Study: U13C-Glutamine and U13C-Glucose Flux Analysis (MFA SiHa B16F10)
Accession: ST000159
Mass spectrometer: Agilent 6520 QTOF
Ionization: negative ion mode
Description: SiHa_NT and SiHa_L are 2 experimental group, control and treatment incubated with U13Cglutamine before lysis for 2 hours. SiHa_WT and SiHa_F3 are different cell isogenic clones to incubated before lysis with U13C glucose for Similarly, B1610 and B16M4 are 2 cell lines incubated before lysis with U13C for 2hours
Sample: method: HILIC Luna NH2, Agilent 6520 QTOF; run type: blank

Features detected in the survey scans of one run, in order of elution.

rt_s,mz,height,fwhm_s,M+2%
1635,685.377,1.3e3,12,-
1635,196.995,1.2e3,80,-
1635,313.237,1.1e3,19,-
1635,254.908,1.1e3,18,-
1635,193.060,1.1e3,6,-
1635,327.030,8.9e2,20,-
1635,259.924,8.0e2,6,-
1635,749.370,8.0e2,9,-
1635,911.443,7.4e2,12,-
1636,349.075,1.7e3,15,-
1636,349.025,1.7e3,19,-
1636,195.026,1.3e3,14,-
1636,593.348,9.0e2,22,-
1636,469.280,8.0e2,8,-
1636,751.363,7.6e2,6,-
1636,392.241,7.4e2,13,-
1637,617.359,1.5e3,24,-
1637,444.973,1.1e3,13,-
1637,717.390,1.1e3,37,-
1637,391.245,1.1e3,17,-
1637,353.859,1.0e3,22,-
1637,213.185,8.4e2,8,-
1638,380.976,1.5e3,16,-
1638,493.315,1.3e3,13,-
1638,228.205,1.2e3,20,-
1638,702.385,8.6e2,23,-
1638,675.380,8.1e2,11,-
1638,516.317,8.1e2,26,-
1638,629.353,7.8e2,15,-
1638,548.299,7.7e2,31,-
1638,478.279,7.6e2,10,-
1638,538.324,7.5e2,10,-
1639,448.268,1.7e3,74,-
1639,430.975,1.4e3,13,-
1639,489.300,1.2e3,8,-
1639,347.209,1.2e3,12,-
1639,223.031,1.1e3,19,-
1640,445.286,1.4e3,21,-
1640,217.102,1.4e3,56,-
1640,480.967,7.6e2,22,-
1641,236.174,1.7e3,12,-
1641,494.968,1.6e3,28,-
1641,435.277,1.6e3,58,-
1641,483.305,1.3e3,33,-
1641,239.061,1.1e3,17,-
1641,659.365,9.4e2,25,-
1641,446.271,9.2e2,11,-
1641,499.302,8.7e2,25,-
1641,143.109,8.4e2,9,-
1641,687.372,7.4e2,27,-
1642,418.252,1.3e3,46,-
1642,233.052,1.2e3,9,-
1642,120.036,9.5e2,5,-
1642,377.188,8.8e2,21,-
1642,544.966,8.2e2,18,-
1643,295.160,1.2e3,14,-
1643,610.349,9.5e2,21,-
1643,393.150,9.5e2,7,-
1643,351.098,8.6e2,14,-
1643,509.304,7.9e2,7,-
1644,404.233,1.7e3,84,-
1644,493.312,1.4e3,25,-
1644,393.158,9.8e2,7,-
1644,495.293,8.4e2,7,-
1644,503.310,7.6e2,7,-
1644,98.953,7.4e2,31,-
1645,297.154,1.7e3,16,-
1645,339.185,1.3e3,11,-
1645,518.094,1.2e3,19,-
1645,311.114,8.8e2,13,-
1646,592.329,1.1e3,6,-
1647,347.104,1.4e3,17,-
1647,417.274,1.0e3,9,-
1647,365.222,8.9e2,26,-
1648,465.280,1.5e3,18,-
1648,195.909,1.2e3,53,-
1648,749.299,1.1e3,24,-
1649,749.290,1.5e3,11,-
1649,491.297,1.1e3,21,-
1649,281.249,9.5e2,18,-
1649,249.161,8.9e2,28,-
1650,312.900,1.6e3,76,-
1650,330.990,1.3e3,23,-
1650,490.298,9.2e2,14,-
1650,306.150,8.0e2,14,-
1650,420.239,7.5e2,12,-
1651,334.146,9.7e2,25,-
1651,176.896,9.7e2,18,-
1651,202.054,9.6e2,21,-
1651,625.361,7.9e2,17,-
1651,349.083,7.5e2,7,-
1651,175.957,7.4e2,18,-
1652,192.070,1.8e3,119,-
1652,235.115,1.3e3,12,-
1652,419.084,8.4e2,15,-
1652,487.291,7.7e2,4,-
1653,152.930,1.0e3,67,-
1653,469.282,8.2e2,30,-
1653,277.119,8.0e2,9,-
1653,543.319,7.4e2,37,-
1655,196.994,1.4e3,72,-
1655,462.286,9.0e2,9,-
1655,377.195,7.7e2,22,-
1655,495.286,7.5e2,15,-
1656,434.289,1.4e3,23,-
1656,347.212,1.1e3,44,-
1656,617.351,1.0e3,13,-
1657,645.359,7.5e2,8,-
1658,346.124,8.8e2,8,-
1658,623.363,8.7e2,27,-
1659,527.319,8.3e2,13,-
1659,295.892,7.4e2,15,-
1660,489.302,1.1e3,8,-
1661,603.067,1.6e3,26,-
1661,519.322,1.1e3,14,-
1662,286.101,1.4e3,9,-
1662,138.935,1.2e3,25,-
1662,446.278,8.6e2,21,-
1663,445.288,9.7e2,9,-
1663,450.286,8.1e2,16,-
1663,673.377,8.0e2,10,-
1663,420.246,7.8e2,10,-
1664,361.189,1.4e3,54,-
1664,347.091,1.0e3,9,-
1664,236.177,9.0e2,6,-
1665,195.033,1.4e3,31,-
1665,223.027,1.1e3,27,-
1665,350.111,9.6e2,14,-
1665,277.119,9.5e2,17,-
1665,444.967,8.1e2,16,-
1666,354.855,1.3e3,37,-
1666,476.307,9.2e2,17,-
1666,515.149,8.1e2,8,-
1667,539.143,1.4e3,61,-
1667,546.112,1.0e3,13,-
1667,61.989,1.0e3,31,-
1667,353.859,8.9e2,9,-
1668,210.930,1.6e3,20,-
1668,491.302,9.3e2,8,-
1668,593.130,8.9e2,21,-
1668,202.055,8.5e2,6,-
1669,293.177,1.2e3,15,-
1669,334.145,1.1e3,29,-
1669,604.068,8.8e2,15,-
1670,150.935,1.2e3,63,-
1670,463.281,1.2e3,11,-
1670,265.002,1.1e3,15,-
1670,489.292,1.1e3,10,-
1671,390.249,1.3e3,32,-
1671,277.122,8.8e2,38,-
1671,313.242,7.7e2,12,-
1672,491.294,1.1e3,6,-
1672,120.038,9.6e2,25,-
1672,195.906,9.3e2,22,-
1672,263.105,8.4e2,29,-
1672,209.068,8.1e2,60,-
1672,138.937,7.6e2,8,-
1673,235.111,1.2e3,18,-
1673,390.308,1.1e3,8,-
1674,272.886,1.5e3,9,-
1674,297.150,8.1e2,9,-
1675,305.209,8.9e2,19,-
1675,430.969,8.1e2,22,-
1676,312.985,1.4e3,4,-
1676,699.397,8.1e2,11,-
1677,311.117,1.2e3,10,-
1677,518.844,1.1e3,5,-
1677,419.084,8.5e2,23,-
1677,192.907,7.7e2,29,-
1677,476.300,7.5e2,15,-
1677,517.315,7.4e2,8,-
1678,293.175,1.2e3,7,-
1678,353.856,1.1e3,17,-
1678,440.870,9.5e2,11,-
1678,265.293,9.2e2,6,-
1678,483.296,8.7e2,45,-
1678,171.137,8.4e2,45,-
1679,195.034,1.7e3,73,-
1679,325.021,9.6e2,5,-
1679,591.339,9.2e2,19,-
1679,347.208,8.0e2,8,-
1680,372.867,1.1e3,66,-
1680,249.029,9.3e2,9,-
1680,446.260,8.3e2,14,-
1680,469.198,7.9e2,10,-
1680,270.940,7.8e2,10,-
1682,293.171,1.1e3,13,-
1683,475.300,1.5e3,51,-
1683,448.263,1.1e3,22,-
1683,418.245,8.9e2,13,-
1683,279.160,8.3e2,5,-
1684,517.112,1.7e3,32,-
1684,463.280,1.1e3,31,-
1684,491.300,8.9e2,13,-
1684,489.295,8.6e2,12,-
1684,434.280,8.4e2,24,-
1684,143.107,8.1e2,83,-
1686,205.160,1.4e3,20,-
1686,366.885,1.1e3,50,-
1686,291.102,9.4e2,13,-
1686,467.153,8.7e2,6,-
1686,212.080,8.0e2,19,-
1686,390.966,7.9e2,23,-
1687,431.834,1.1e3,32,-
1687,265.293,1.0e3,56,-
1687,155.060,9.7e2,46,-
1687,638.212,7.4e2,21,-
1688,433.137,1.2e3,28,-
1689,457.292,8.9e2,20,-
1690,519.105,1.2e3,74,-
1690,471.257,8.5e2,12,-
1690,295.156,8.3e2,8,-
1691,481.175,1.6e3,30,-
1691,325.024,1.0e3,18,-
1691,263.100,8.5e2,6,-
1692,312.986,1.4e3,34,-
1692,235.113,9.5e2,12,-
1692,435.272,9.0e2,12,-
1692,477.295,8.4e2,14,-
1692,334.142,8.0e2,6,-
1692,350.109,7.8e2,6,-
1693,264.007,1.6e3,100,-
1693,247.046,1.4e3,46,-
1693,533.814,1.0e3,24,-
1693,713.188,9.8e2,29,-
1693,416.874,7.6e2,33,-
1694,268.153,1.3e3,70,-
1694,581.368,8.4e2,6,-
1694,500.839,8.0e2,8,-
1695,168.964,8.9e2,29,-
1695,259.921,8.8e2,35,-
1696,177.037,1.4e3,20,-
1696,459.301,1.3e3,31,-
1696,491.291,8.0e2,11,-
1697,461.289,1.2e3,48,-
1697,279.162,1.2e3,88,-
1697,514.942,9.3e2,8,-
1697,176.927,8.4e2,5,-
1698,536.807,1.6e3,100,-
1698,304.169,1.0e3,16,-
1698,209.065,9.1e2,15,-
1699,193.055,1.6e3,67,-
1699,233.046,1.5e3,49,-
1699,581.358,8.4e2,4,-
1699,254.906,7.6e2,39,-
1700,173.077,1.4e3,12,-
1700,150.933,1.2e3,15,-
1700,265.004,1.2e3,35,-
1700,430.247,7.9e2,22,-
1701,272.883,1.1e3,30,-
1702,469.264,1.1e3,8,-
1702,261.126,9.5e2,27,-
1702,440.878,9.2e2,9,-
1704,247.043,1.6e3,11,-
1704,293.175,1.3e3,36,-
1704,518.848,1.2e3,150,-
1705,541.164,1.2e3,18,-
1706,737.177,8.4e2,46,-
1706,699.381,7.9e2,16,-
1708,311.902,1.2e3,32,-
1708,578.815,1.2e3,53,-
1708,368.246,9.5e2,35,-
1708,467.138,8.1e2,17,-
1708,320.163,7.5e2,49,-
1709,193.057,1.5e3,9,-
1709,494.963,1.1e3,34,-
1709,719.177,9.7e2,38,-
1709,416.870,9.2e2,21,-
1709,406.244,8.0e2,9,-
1710,177.040,1.7e3,96,-
1710,265.006,1.2e3,6,-
1710,602.239,1.1e3,9,-
1710,417.071,8.6e2,10,-
1711,334.144,9.7e2,21,-
1712,463.142,8.5e2,8,-
1713,514.946,1.2e3,138,-
1713,555.197,7.8e2,37,-
1713,418.250,7.5e2,7,-
1714,594.776,1.4e3,81,-
1714,433.286,1.3e3,7,-
1714,447.267,1.3e3,9,-
1714,173.076,1.1e3,138,-
1714,413.874,1.1e3,13,-
1714,445.222,1.1e3,7,-
1714,353.856,1.0e3,38,-
1714,199.170,9.5e2,47,-
1714,209.066,8.7e2,12,-
1715,356.994,1.5e3,141,-
1716,330.988,1.1e3,36,-
1716,490.799,9.5e2,20,-
1716,415.252,8.4e2,37,-
1716,517.851,8.3e2,5,-
1716,196.993,8.2e2,7,-
1717,788.543,7.9e2,43,-
1718,369.240,1.5e3,24,-
1718,233.049,1.2e3,9,-
1718,313.255,1.2e3,15,-
1718,263.104,8.0e2,15,-
1719,554.198,1.0e3,20,-
1719,443.130,8.4e2,12,-
1720,361.190,1.2e3,51,-
1720,455.833,8.3e2,22,-
1721,261.130,1.0e3,27,-
1721,202.053,8.9e2,17,-
1722,612.786,8.8e2,84,-
1722,467.144,8.0e2,8,-
1724,293.176,1.2e3,55,-
1725,445.232,1.4e3,18,-
1725,287.911,1.2e3,56,-
1725,533.812,9.8e2,24,-
1725,662.221,8.7e2,26,-
1725,411.244,7.8e2,13,-
1725,457.284,7.7e2,21,-
1726,289.058,1.7e3,8,-
1726,465.143,1.7e3,11,-
1726,457.831,1.4e3,61,-
1726,407.263,1.3e3,57,-
1726,312.985,1.1e3,99,-
1726,176.929,8.0e2,32,-
1727,433.290,1.3e3,31,-
1727,489.297,1.0e3,19,-
1728,330.287,1.2e3,12,-
1728,763.171,1.2e3,20,-
1728,120.036,1.2e3,14,-
1728,277.120,9.9e2,29,-
1728,279.158,9.6e2,9,-
1728,265.002,9.6e2,9,-
1728,442.132,8.9e2,10,-
1728,719.200,8.4e2,17,-
1728,794.315,7.9e2,13,-
1729,235.111,9.5e2,27,-
1729,404.234,8.9e2,23,-
1730,440.873,1.2e3,71,-
1730,443.137,9.3e2,8,-
1730,494.951,8.5e2,10,-
1730,212.079,8.4e2,33,-
1730,465.287,7.6e2,6,-
1731,369.244,8.9e2,10,-
1732,415.873,1.1e3,107,-
1733,330.986,9.6e2,20,-
1733,209.067,9.2e2,66,-
1733,448.263,8.8e2,29,-
1733,455.839,7.5e2,13,-
1734,719.212,8.9e2,8,-
1734,277.126,8.0e2,8,-
1735,157.123,1.5e3,104,-
1735,291.099,9.8e2,15,-
1735,196.991,7.8e2,12,-
1735,168.967,7.4e2,8,-
1736,330.290,1.4e3,23,-
1736,434.972,1.2e3,60,-
1736,413.849,9.5e2,7,-
1737,334.144,1.1e3,230,-
1737,494.959,8.6e2,11,-
1738,289.060,1.7e3,21,-
1738,233.045,1.5e3,38,-
1738,265.005,9.3e2,28,-
1738,304.167,8.7e2,43,-
1738,297.153,8.7e2,42,-
1738,272.881,7.7e2,19,-
1739,465.153,1.6e3,8,-
1739,661.200,9.9e2,81,-
1739,443.130,8.9e2,18,-
1740,233.049,1.4e3,13,-
1740,461.287,1.1e3,49,-
1740,366.887,9.8e2,56,-
1740,416.873,8.8e2,32,-
1741,241.218,1.3e3,15,-
1741,311.902,1.1e3,45,-
1742,306.073,1.3e3,9,-
1742,533.816,9.2e2,18,-
1742,276.104,8.5e2,12,-
1743,194.925,1.7e3,7,-
1743,177.040,1.7e3,51,-
1743,457.833,1.3e3,32,-
1743,477.840,9.7e2,96,-
1743,353.857,9.2e2,32,-
1743,691.978,7.7e2,29,-
1744,413.858,7.5e2,9,-
1746,318.888,1.1e3,61,-
1746,466.127,8.1e2,12,-
1746,448.257,7.7e2,15,-
1747,134.973,9.9e2,17,-
1748,294.889,1.8e3,63,-
1748,552.817,1.3e3,194,-
1748,291.094,8.5e2,10,-
1748,719.222,7.8e2,8,-
1748,489.283,7.4e2,8,-
1749,249.033,1.3e3,7,-
1749,594.774,1.0e3,9,-
1751,673.251,1.2e3,49,-
1751,458.830,1.2e3,84,-
1751,312.901,1.1e3,14,-
1751,304.165,9.5e2,16,-
1751,261.126,9.5e2,45,-
1751,719.217,8.7e2,13,-
1752,519.098,7.6e2,17,-
1754,202.054,8.3e2,28,-
1755,195.033,1.3e3,42,-
1755,600.244,1.0e3,7,-
